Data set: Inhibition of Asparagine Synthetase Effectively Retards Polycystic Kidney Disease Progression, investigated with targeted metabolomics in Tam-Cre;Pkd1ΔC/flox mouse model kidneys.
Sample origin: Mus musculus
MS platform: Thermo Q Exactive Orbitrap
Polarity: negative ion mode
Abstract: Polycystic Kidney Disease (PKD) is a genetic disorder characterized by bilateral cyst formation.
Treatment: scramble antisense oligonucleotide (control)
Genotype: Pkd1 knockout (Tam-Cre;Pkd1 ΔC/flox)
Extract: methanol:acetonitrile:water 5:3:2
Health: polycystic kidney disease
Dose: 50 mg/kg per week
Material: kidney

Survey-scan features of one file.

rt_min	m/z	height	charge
0.02	112.986	1.6e5	-
0.02	87.009	7.9e4	-
0.03	187.010	1.4e5	-
0.04	85.004	1.7e5	-
0.05	134.895	1.5e5	-
0.06	103.004	1.7e5	-
0.07	109.041	1.2e5	-
0.07	75.009	4.4e5	-
0.10	103.004	1.5e5	-
0.10	121.030	8.7e4	-
0.10	188.972	8.4e4	-
0.11	75.009	3.7e5	-
0.11	85.004	1.5e5	-
0.11	99.020	1.4e5	-
0.11	109.041	1.0e5	-
0.12	112.986	1.7e5	-
0.12	134.895	1.4e5	-
0.12	187.010	1.3e5	1
0.12	94.981	1.1e5	-
0.12	103.004	1.4e5	1
0.12	115.040	1.0e5	-
0.14	121.030	9.5e4	-
0.14	187.010	1.3e5	-
0.15	127.001	3.1e5	-
0.15	74.025	2.8e5	-
0.15	89.024	2.1e5	-
0.15	85.004	1.5e5	-
0.15	134.895	1.5e5	-
0.15	99.020	1.5e5	-
0.15	116.035	9.1e4	-
0.16	103.004	1.5e5	-
0.16	87.009	8.4e4	-
0.16	112.986	1.7e5	-
0.16	72.993	1.0e5	-
0.17	188.972	1.1e5	-
0.19	78.919	4.0e5	-
0.21	109.041	1.2e5	-
0.21	103.004	1.5e5	-
0.21	116.035	8.8e4	-
0.21	85.004	1.6e5	-
0.21	87.009	7.5e4	-
0.22	126.965	4.8e5	-
0.22	121.030	9.8e4	-
0.23	117.929	1.3e5	-
0.23	116.035	9.1e4	-
0.23	72.993	8.6e4	-
0.24	75.009	4.8e5	-
0.24	80.917	4.2e5	-
0.24	74.025	2.7e5	-
0.25	89.024	2.2e5	-
0.25	121.030	9.1e4	-
0.25	87.009	8.1e4	-
0.26	75.009	3.8e5	-
0.26	85.004	1.6e5	-
0.26	109.041	1.1e5	-
0.27	103.004	1.3e5	-
0.28	74.025	2.8e5	-
0.28	112.986	1.5e5	-
0.28	116.035	7.9e4	-
0.29	97.041	1.4e5	-
0.29	103.004	1.4e5	-
0.30	126.965	4.8e5	-
0.30	187.010	1.2e5	-
0.30	109.041	1.1e5	-
0.30	80.917	4.3e5	-
0.30	112.986	1.6e5	-
0.30	69.009	1.3e5	-
0.30	134.895	1.5e5	-
0.31	75.009	4.1e5	-
0.31	85.004	1.7e5	-
0.32	112.986	1.6e5	-
0.33	69.009	1.3e5	-
0.33	98.025	3.2e5	-
0.33	97.041	1.6e5	-
0.33	134.895	1.4e5	-
0.33	121.030	9.5e4	-
0.34	127.001	2.9e5	-
0.34	99.020	1.4e5	-
0.34	109.041	1.2e5	-
0.34	106.041	9.5e4	-
0.34	74.025	2.6e5	-
0.35	89.024	2.2e5	-
0.35	121.030	9.4e4	-
0.35	115.040	9.1e4	1
0.35	75.009	4.8e5	-
0.35	68.014	2.8e5	-
0.35	103.004	1.3e5	-
0.35	95.025	8.8e4	-
0.37	112.986	1.7e5	-
0.37	188.972	1.3e5	-
0.38	116.035	9.1e4	-
0.38	94.981	8.9e4	-
0.38	75.009	4.2e5	-
0.38	98.025	3.4e5	-
0.38	89.024	2.1e5	-
0.38	85.004	1.7e5	-
0.39	121.030	9.2e4	-
0.39	103.004	1.4e5	-
0.40	126.965	4.9e5	-
0.40	127.001	2.8e5	-
0.40	112.986	1.7e5	-
0.40	134.895	1.4e5	-
0.40	69.009	1.3e5	-
0.41	115.040	9.7e4	-
0.42	74.025	2.9e5	1
0.42	127.001	2.8e5	-
0.43	187.010	9.8e4	-
0.43	109.041	1.2e5	-
0.44	112.986	1.8e5	-
0.46	127.001	2.9e5	-
0.47	68.014	2.6e5	-
0.48	85.004	1.6e5	-
0.48	69.009	1.2e5	-
0.48	121.030	1.0e5	-
0.49	112.986	1.8e5	-
0.49	94.981	9.1e4	-
0.50	85.004	1.7e5	-
0.50	177.968	1.2e5	-
0.50	109.041	1.1e5	-
0.51	112.986	1.7e5	-
0.52	206.945	7.9e4	-
0.52	176.950	7.6e4	-
0.53	220.960	2.6e5	-
0.53	177.968	1.4e5	-
0.53	160.939	9.1e4	-
0.53	216.854	8.9e4	-
0.53	579.027	6.3e5	1
0.53	78.919	4.4e5	-
0.53	235.974	3.0e5	1
0.53	289.010	2.5e5	2
0.53	113.024	1.2e5	-
0.53	563.044	1.1e5	2
0.53	222.956	1.1e5	-
0.53	546.076	1.1e5	-
0.53	176.970	1.0e5	-
0.53	121.030	1.0e5	-
0.53	601.009	6.1e4	-
0.53	80.917	4.4e5	-
0.53	196.976	4.1e5	-
0.53	236.971	3.3e5	-
0.53	74.025	3.0e5	-
0.53	369.590	2.0e5	2
0.53	174.955	1.9e5	-
0.53	462.067	1.4e5	1
0.53	390.568	1.1e5	-
0.53	527.971	6.6e4	-
0.53	130.965	6.4e4	-
0.54	230.530	5.1e5	2
0.54	371.538	4.2e5	1
0.54	98.025	3.8e5	-
0.54	175.025	2.2e5	-
0.54	356.387	1.6e5	3
0.54	482.961	1.3e5	-
0.54	268.937	1.1e5	2
0.54	372.040	8.1e4	2
0.54	402.995	7.0e5	1
0.54	129.019	5.0e5	-
0.54	633.127	4.1e5	1
0.54	281.448	3.4e5	2
0.54	184.986	3.3e5	-
0.54	333.029	2.3e5	2
0.54	205.035	1.8e5	-
0.54	338.989	1.7e5	-
0.54	621.929	1.5e5	1
0.54	561.908	1.3e5	1
0.54	587.029	1.2e5	2
0.54	348.001	1.1e5	-
0.54	607.914	9.0e4	1
0.55	304.061	4.4e5	-
0.55	306.077	3.8e5	1
0.55	67.905	3.5e5	-
0.55	338.066	2.7e5	-
0.55	78.959	2.5e5	-
0.55	322.072	1.9e5	-
0.55	426.507	1.8e5	2
0.55	554.123	1.1e5	-
0.55	354.061	1.1e5	-
0.55	386.095	1.0e5	-
0.55	316.060	9.2e4	-
0.55	586.526	8.5e4	-
0.55	332.110	8.1e4	-
0.55	171.103	7.7e4	-
0.55	334.026	7.1e4	-
0.55	296.063	6.9e4	-
0.55	68.017	6.8e4	-
0.55	314.019	6.4e4	-
0.55	143.071	6.3e4	-
0.55	321.064	6.1e4	-
0.55	629.135	6.3e5	1
0.55	210.029	3.6e5	-
0.55	667.064	3.3e5	1
0.55	275.089	3.0e5	-
0.55	67.342	2.8e5	-
0.55	207.015	2.2e5	-
0.55	709.112	1.9e5	-
0.55	272.000	1.5e5	1
0.55	351.057	1.5e5	-
0.55	628.056	1.3e5	1
0.55	168.981	1.3e5	-
0.55	435.119	1.2e5	-
0.55	224.023	1.1e5	-
0.55	351.098	1.1e5	-
0.55	251.041	1.0e5	-
0.55	310.531	8.9e4	-
0.55	248.955	8.7e4	-
0.55	338.049	7.8e4	-
0.55	156.030	7.7e4	-
0.55	293.943	7.6e4	-
0.55	332.021	7.0e4	-
0.55	138.971	7.0e4	-
0.55	276.558	6.2e4	-
0.55	263.009	6.1e4	-
0.56	246.939	4.9e5	1
0.56	292.945	4.5e5	1
0.56	188.056	3.8e5	-
0.56	174.041	3.6e5	-
0.56	202.950	3.3e5	-
0.56	115.051	2.9e5	-
0.56	303.035	2.9e5	2
0.56	85.030	2.8e5	-
0.56	442.017	1.7e5	-
0.56	588.075	1.6e5	-
0.56	145.014	1.5e5	-
0.56	112.937	1.2e5	-
0.56	152.986	1.1e5	-
0.56	318.094	1.0e5	-
0.56	195.992	9.9e4	-
0.56	282.020	8.2e4	-
0.56	261.073	7.1e4	-
0.56	191.997	7.0e4	-
0.56	247.057	6.8e4	-
0.56	380.961	6.5e4	-
0.56	448.004	6.3e4	-
0.56	98.956	6.2e4	-
0.56	216.945	2.8e5	-
0.56	99.009	2.7e5	-
0.56	204.945	1.7e5	-
0.56	298.070	1.6e5	-
0.56	232.939	1.6e5	-
0.56	364.966	1.6e5	-
0.56	307.958	1.3e5	-
0.56	536.069	1.3e5	-
0.56	319.115	1.1e5	-
0.56	604.071	1.1e5	-
0.56	190.036	9.2e4	-
0.56	336.016	9.2e4	-
0.56	232.960	8.7e4	-
0.56	91.004	8.4e4	-
0.56	218.067	8.2e4	-
0.56	184.955	7.8e4	-
0.57	303.943	1.1e5	-
0.57	247.039	9.5e4	-
0.57	332.031	9.5e4	-
0.57	248.023	9.0e4	-
0.57	541.963	8.6e4	-
0.57	558.064	2.7e5	1
0.57	270.932	2.5e5	-
0.57	344.916	2.1e5	-
0.57	336.062	1.9e5	-
0.57	319.044	1.4e5	-
0.57	236.978	6.9e4	-
0.57	349.054	6.6e4	-
0.57	598.036	6.3e4	-
0.57	289.033	4.1e5	1
0.57	300.049	2.8e5	-
0.57	261.038	2.4e5	-
0.57	709.122	2.3e5	-
0.57	231.028	2.0e5	-
0.57	214.996	1.5e5	-
0.57	209.013	1.3e5	-
0.57	212.910	1.1e5	-
0.57	283.070	8.9e4	-
0.57	290.965	6.9e4	-
0.58	147.049	7.3e5	-
0.58	196.895	4.5e5	-
0.58	482.102	2.6e5	-
0.58	69.009	1.5e5	-
0.58	299.943	1.0e5	-
0.58	431.036	9.9e4	-
0.58	393.993	9.0e4	-
0.58	398.026	7.6e4	-
0.58	309.088	4.1e5	-
0.58	356.999	3.6e5	-
0.58	322.045	2.9e5	-
0.58	243.027	2.6e5	-
0.58	232.976	2.4e5	-
0.58	103.004	2.2e5	-
0.58	523.999	2.2e5	-
0.58	266.005	2.0e5	-
0.58	305.028	1.9e5	-
0.58	317.110	1.9e5	-
0.58	258.038	1.9e5	-
0.58	547.121	1.7e5	-
0.58	357.083	1.7e5	-
0.58	326.989	1.7e5	-
0.58	523.058	1.5e5	-
0.58	412.882	1.3e5	-
0.58	251.989	1.3e5	-
0.58	407.065	1.1e5	-
0.58	420.022	1.0e5	-
0.58	487.100	1.0e5	-
0.58	341.004	8.6e4	-
0.58	168.991	8.0e4	-
0.58	282.916	7.7e4	-
0.59	230.007	5.6e5	-
0.59	111.009	5.5e5	-
0.59	305.045	4.4e5	-
0.59	343.020	4.3e5	-
0.59	288.120	3.6e5	-
0.59	366.960	3.4e5	-
0.59	298.060	3.0e5	-
0.59	314.905	2.8e5	-
0.59	98.974	2.6e5	-
0.59	216.928	2.4e5	-
0.59	216.981	2.3e5	-
0.59	208.962	2.2e5	-
0.59	318.060	2.2e5	-
0.59	237.942	1.7e5	-
0.59	293.028	1.6e5	-
0.59	154.928	1.6e5	-
0.59	367.065	1.5e5	-
0.59	239.034	1.4e5	-
0.59	640.140	1.4e5	-
0.59	371.015	1.4e5	-
0.59	158.925	1.3e5	-
0.59	145.051	1.3e5	-
0.59	204.004	1.2e5	-
0.59	390.900	1.2e5	-
0.59	289.115	1.2e5	-
0.59	485.094	1.1e5	-
0.59	210.931	1.0e5	-
0.59	287.995	1.0e5	-
0.59	286.843	9.8e4	-
0.59	495.043	8.9e4	-
0.59	495.896	8.1e4	-
0.59	174.052	7.9e4	-
0.59	84.009	6.2e4	-
0.59	378.098	6.1e4	-
0.59	454.076	6.8e5	1
0.59	585.077	3.7e5	-
0.59	176.056	3.5e5	-
0.59	533.106	2.5e5	-
0.59	261.109	2.3e5	-
0.59	458.074	2.1e5	-
0.59	131.035	2.1e5	-
0.59	358.984	2.0e5	-
0.59	560.140	1.9e5	-
0.59	382.100	1.4e5	-
0.59	343.091	1.3e5	-
0.59	417.057	1.2e5	-
0.59	583.071	1.2e5	-
0.59	276.084	1.1e5	-
0.59	223.927	1.0e5	-
0.59	403.112	9.2e4	-
0.59	142.975	8.1e4	-
0.60	523.077	6.5e5	-
0.60	246.992	6.1e5	-
0.60	290.099	4.2e5	-
0.60	253.050	4.2e5	-
0.60	333.059	3.6e5	-
0.60	573.128	3.6e5	-
0.60	572.080	3.6e5	-
0.60	241.012	2.8e5	-
0.60	274.104	2.4e5	-
0.60	261.029	2.3e5	-
0.60	271.105	2.2e5	-
0.60	267.072	2.0e5	-
0.60	525.074	2.0e5	-
0.60	188.866	2.0e5	-
0.60	337.125	2.0e5	-
0.60	276.975	1.6e5	-
0.60	242.034	1.5e5	-
0.60	214.956	1.4e5	-
0.60	683.053	1.4e5	-
0.60	260.089	1.3e5	-
0.60	287.059	1.3e5	-
0.60	196.951	1.2e5	-
0.60	279.566	1.2e5	-
0.60	406.076	8.9e4	-
0.60	100.040	6.9e4	-
0.60	445.017	7.2e5	-
0.60	308.099	7.0e5	-
0.60	226.996	6.8e5	-
0.60	176.896	6.6e5	-
0.60	178.894	6.5e5	-
0.60	208.986	6.5e5	-
0.60	376.101	5.6e5	-
0.60	152.996	5.6e5	-
0.60	207.051	5.4e5	-
0.60	88.040	5.3e5	-
0.60	380.062	5.3e5	-
0.60	233.047	4.9e5	-
0.60	211.001	4.6e5	-
0.60	71.014	4.4e5	-
0.60	231.992	4.2e5	-
0.60	460.028	3.9e5	-
0.60	284.045	3.2e5	-
0.60	162.842	3.2e5	-
0.60	174.017	3.2e5	-
0.60	210.983	2.8e5	-
